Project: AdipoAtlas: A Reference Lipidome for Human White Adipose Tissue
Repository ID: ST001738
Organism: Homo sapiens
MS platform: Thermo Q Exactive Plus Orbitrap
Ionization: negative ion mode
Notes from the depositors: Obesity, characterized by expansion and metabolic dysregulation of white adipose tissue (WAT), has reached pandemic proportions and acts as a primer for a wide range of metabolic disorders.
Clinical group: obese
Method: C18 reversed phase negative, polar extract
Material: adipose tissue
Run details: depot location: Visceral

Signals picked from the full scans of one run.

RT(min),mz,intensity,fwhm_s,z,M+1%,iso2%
16.20,145.126,3.8e4,9,-,-,-
16.20,298.980,3.7e4,18,-,-,-
16.21,687.540,3.3e5,14,-,-,-
16.21,782.533,1.3e5,13,-,-,-
16.21,648.481,1.2e5,13,1,44,-
16.21,514.275,1.0e5,16,-,-,-
16.21,752.524,1.0e5,9,1,50,-
16.21,751.561,9.3e4,9,-,-,-
16.21,860.608,9.2e4,10,1,48,-
16.21,720.497,4.6e4,15,-,-,-
16.21,607.494,4.4e4,7,-,-,-
16.21,254.990,3.8e4,20,-,-,-
16.21,623.388,3.7e4,11,1,59,-
16.24,475.359,4.1e4,9,-,-,-
16.24,812.544,1.1e5,9,-,-,-
16.26,777.526,8.4e4,17,-,-,-
16.26,526.447,4.5e4,4,-,-,-
16.27,750.507,3.1e5,9,1,45,-
16.27,788.552,2.2e5,9,1,45,-
16.27,1450.131,1.5e5,11,-,-,-
16.27,808.549,1.4e5,13,1,54,21
16.27,813.547,6.4e4,8,-,-,-
16.27,878.526,4.4e4,11,-,-,-
16.27,772.608,4.1e4,9,-,-,-
16.28,790.538,7.6e5,7,1,49,-
16.28,818.533,1.6e5,6,1,51,-
16.28,688.544,1.6e5,13,-,-,-
16.28,451.291,1.4e5,19,-,-,-
16.28,606.510,8.7e4,8,1,46,-
16.28,1452.137,8.3e4,10,-,-,-
16.28,714.507,6.3e4,8,1,56,-
16.28,918.547,6.1e4,18,-,-,-
16.28,844.549,4.5e4,7,1,50,-
16.28,799.548,4.3e4,6,-,-,-
16.28,748.603,4.0e4,10,-,-,-
16.28,780.517,4.0e4,6,-,-,-
16.29,722.614,3.6e4,9,-,-,-
16.29,147.066,3.6e4,25,-,-,-
16.31,816.556,6.4e5,15,1,24,6
16.31,226.966,2.2e5,5,-,-,-
16.31,100.905,2.2e5,32,-,-,-
16.31,877.522,1.1e5,11,-,-,-
16.31,792.545,9.8e4,7,-,-,-
16.31,102.902,9.8e4,24,-,-,-
16.31,832.511,5.8e4,9,1,44,-
16.31,519.366,5.4e4,10,1,38,-
16.31,518.370,4.2e4,5,-,-,-
16.31,659.513,7.4e4,9,1,43,-
16.31,831.526,4.4e4,15,-,-,-
16.32,883.540,2.8e5,11,1,48,-
16.32,851.628,8.1e4,12,-,-,-
16.32,805.523,6.0e4,11,-,-,-
16.33,952.530,4.7e4,9,-,-,-
16.34,945.510,5.1e4,12,-,-,-
16.37,781.631,5.8e4,15,-,-,-
16.37,918.611,5.2e4,9,1,45,-
16.37,362.940,5.2e4,10,-,-,-
16.37,951.527,9.1e4,11,-,-,-
16.38,384.935,5.1e4,12,-,-,-
16.40,850.624,1.5e5,12,-,-,-
16.40,861.548,9.7e4,12,1,49,-
16.40,164.927,3.5e4,13,-,-,-
16.41,818.515,1.1e5,10,1,46,10
16.41,762.507,1.0e5,12,1,44,-
16.45,750.528,9.2e5,14,1,41,11
16.45,184.007,1.9e5,9,-,-,-
16.45,912.518,1.3e5,11,1,47,13
16.45,841.567,8.0e4,14,1,42,-
16.45,906.501,3.8e4,13,-,-,-
16.46,773.581,6.8e5,14,1,46,-
16.46,720.497,2.4e5,12,-,-,-
16.46,980.505,3.8e4,13,-,-,-
16.47,844.531,3.8e5,14,1,47,12
16.47,784.549,8.1e4,15,-,-,-
16.47,766.514,4.2e4,12,-,-,-
16.50,716.521,3.8e4,8,-,-,-
16.52,178.977,2.5e5,13,-,-,-
16.54,746.512,1.1e5,13,-,-,-
16.54,836.580,3.6e4,12,1,51,-
16.55,894.547,6.3e5,11,-,-,-
16.55,744.562,2.7e5,9,1,44,11
16.55,829.569,2.0e5,9,1,16,-
16.55,184.007,1.8e5,12,-,-,-
16.55,962.534,1.7e5,11,-,-,-
16.55,775.588,8.9e4,11,-,-,-
16.55,810.565,8.2e4,13,-,-,-
16.55,556.494,7.6e4,11,1,52,-
16.55,953.536,5.7e4,9,1,78,20
16.55,1024.505,3.6e4,8,1,51,-
16.56,134.865,7.6e5,17,-,-,-
16.56,741.527,8.9e4,13,-,-,-
16.56,785.552,4.5e4,13,1,29,-
16.58,895.550,3.2e5,12,1,33,-
16.58,816.531,8.0e4,9,1,46,-
16.58,884.518,3.7e4,11,-,-,-
16.59,226.966,8.6e4,6,-,-,-
16.59,123.008,4.9e4,21,-,-,-
16.59,988.550,4.0e4,9,1,64,-
16.60,740.523,1.9e5,12,-,-,-
16.60,920.562,1.4e5,10,1,52,-
16.60,766.538,9.0e4,12,1,58,-
16.60,956.517,6.9e4,8,1,48,-
16.60,1030.521,5.3e4,9,1,51,-
16.60,893.586,4.5e4,15,1,46,-
16.61,963.537,8.8e4,12,-,-,-
16.61,796.539,4.7e4,11,-,-,-
16.61,888.558,4.3e4,8,-,-,-
16.64,696.496,4.5e4,12,-,-,-
16.65,688.491,6.6e4,10,-,-,-
16.69,554.513,3.8e5,9,-,-,-
16.69,794.533,3.5e5,12,1,51,-
16.69,590.491,3.4e5,11,1,46,29
16.69,668.508,2.0e5,11,1,44,13
16.69,820.549,1.6e5,13,1,62,15
16.69,461.363,1.2e5,10,1,42,-
16.69,644.546,8.5e4,11,1,44,-
16.69,617.510,7.9e4,10,1,40,-
16.69,761.581,7.4e4,13,1,43,-
16.69,580.511,7.2e4,7,1,42,19
16.69,676.491,3.9e4,10,1,40,-
16.70,747.518,1.7e5,12,1,42,-
16.71,134.866,5.1e5,4,-,-,-
16.71,165.040,7.7e4,8,-,-,-
16.72,555.517,1.4e5,10,-,-,-
16.72,239.059,6.7e4,10,-,-,-
16.73,738.507,4.5e5,11,1,41,-
16.73,764.523,2.8e5,14,-,-,-
16.73,569.497,1.7e5,10,1,22,-
16.73,872.553,1.6e5,19,1,20,-
16.73,603.530,1.5e5,10,-,-,-
16.73,792.531,1.2e5,20,-,-,-
16.73,802.520,8.3e4,3,-,-,-
16.73,743.539,6.0e4,3,-,-,-
16.73,313.078,5.8e4,9,-,-,-
16.73,600.500,4.8e4,8,-,-,-
16.74,146.961,9.1e4,10,-,-,-
16.74,878.591,6.8e4,17,1,64,-
16.74,160.976,3.6e4,4,-,-,-
16.75,184.007,1.8e5,7,-,-,-
16.75,742.527,4.1e4,2,-,-,-
16.75,139.007,1.9e5,41,1,5,-
16.77,568.494,5.0e5,11,-,-,-
16.77,834.565,1.0e5,17,1,57,-
16.77,200.642,4.7e4,15,-,-,-
16.78,765.526,1.4e5,15,-,-,-
16.79,932.517,9.2e4,20,-,-,-
16.83,749.581,9.5e5,17,-,-,-
16.83,793.534,6.6e4,20,-,-,-
16.83,933.521,4.3e4,20,1,43,-
16.84,854.522,4.5e4,20,-,-,-
16.84,226.966,4.4e4,6,-,-,-
16.84,160.976,3.6e4,5,-,-,-
16.85,742.538,6.3e4,5,-,-,-
16.86,742.537,7.4e4,13,-,-,-
16.88,750.584,4.2e5,16,1,27,5
16.88,770.533,1.7e5,11,-,-,-
16.88,817.568,8.3e4,15,1,45,-
16.88,221.024,6.3e4,35,-,-,-
16.88,802.520,6.0e4,3,-,-,-
16.88,819.549,4.2e4,18,-,-,-
16.88,205.014,4.0e4,31,-,-,-
16.92,184.007,1.7e5,13,-,-,-
16.92,135.010,5.6e4,85,-,-,-
16.93,771.536,8.2e4,11,-,-,-
16.94,206.972,3.2e5,42,-,-,-
16.94,1006.521,8.2e4,11,1,53,18
16.94,1000.504,4.9e4,20,-,-,-
16.94,594.510,4.4e4,11,1,51,-
16.95,938.534,2.6e5,20,1,49,18
16.95,782.494,4.4e4,9,-,-,-
16.96,714.507,4.5e5,10,1,42,10
16.96,178.977,2.6e5,60,-,-,-
16.96,226.966,1.4e5,3,-,-,-
16.96,758.533,9.0e4,14,1,50,-
16.96,598.505,7.2e4,9,1,38,-
16.96,964.549,7.2e4,30,1,51,-
16.96,860.518,5.7e4,20,1,54,-
16.97,146.961,1.1e5,13,-,-,-
16.98,740.523,2.9e5,11,1,42,-
16.98,796.550,5.8e4,12,-,-,-
16.98,814.499,3.8e4,11,1,60,-
16.99,226.966,1.5e5,16,-,-,-
16.99,808.511,4.1e4,9,1,43,-
17.01,108.935,1.5e5,42,-,-,-
17.02,747.516,1.7e5,12,-,-,-
17.02,100.905,1.5e5,27,-,-,-
17.04,774.536,4.3e4,12,-,-,-
17.05,746.512,3.7e5,11,-,-,-
17.05,772.528,1.2e5,12,-,-,-
17.05,748.518,4.8e4,11,-,-,-
17.06,808.549,1.8e5,13,1,56,-
17.06,1001.565,5.8e4,18,1,47,-
17.07,761.581,2.9e5,12,1,49,12
17.07,734.533,1.3e5,14,1,41,-
17.07,773.532,1.1e5,13,-,-,-
17.07,627.464,7.2e4,15,1,37,-
17.08,896.562,2.2e5,38,1,52,15
17.09,799.610,8.5e5,14,-,-,-
17.09,865.591,7.0e5,16,1,46,15
17.09,933.578,2.1e5,17,1,43,-
